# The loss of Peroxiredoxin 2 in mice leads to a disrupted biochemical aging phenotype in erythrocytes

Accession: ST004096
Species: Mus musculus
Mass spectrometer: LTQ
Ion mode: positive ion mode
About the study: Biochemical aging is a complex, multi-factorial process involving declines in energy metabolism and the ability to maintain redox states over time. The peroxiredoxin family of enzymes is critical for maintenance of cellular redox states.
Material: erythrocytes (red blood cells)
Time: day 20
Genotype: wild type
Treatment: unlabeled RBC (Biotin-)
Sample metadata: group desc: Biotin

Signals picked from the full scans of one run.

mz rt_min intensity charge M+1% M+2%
409.9 6.29 5.1e4 - - -
408.9 6.29 4.6e4 - - -
432.2 6.29 3.7e4 - - -
271.2 6.29 3.4e4 - - -
232.1 6.29 2.2e4 - - -
451.1 6.29 1.8e4 - - -
429.5 6.29 1.3e4 - - -
443.5 6.29 1.3e4 - - -
508.2 6.29 1.1e4 - - -
234.1 6.29 7.4e4 - - -
810.2 6.29 6.9e4 - - -
218.9 6.29 3.5e4 - - -
293.1 6.29 2.9e4 - - -
404.5 6.29 1.5e4 - - -
352.2 6.29 1.2e4 - - -
698.9 6.29 1.1e4 - - -
202.0 6.30 7.5e4 - - -
213.0 6.30 4.0e4 - - -
418.4 6.30 3.2e4 - - -
340.5 6.30 2.6e4 - - -
803.9 6.30 2.4e4 - - -
342.3 6.30 1.2e4 - - -
200.0 6.31 7.4e4 - - -
806.8 6.31 5.9e4 - - -
247.1 6.31 2.8e4 - - -
288.1 6.31 2.8e4 - - -
546.2 6.31 2.6e4 1 54 -
331.8 6.31 2.6e4 - - -
246.1 6.31 7.2e4 - - -
229.1 6.31 6.9e4 - - -
323.2 6.31 3.6e4 - - -
243.1 6.31 2.0e4 - - -
263.1 6.31 1.9e4 - - -
294.0 6.31 1.5e4 - - -
291.1 6.31 1.3e4 - - -
204.1 6.32 7.1e4 - - -
192.0 6.32 4.2e4 - - -
385.4 6.32 3.9e4 - - -
257.1 6.32 3.4e4 - - -
318.1 6.32 3.4e4 - - -
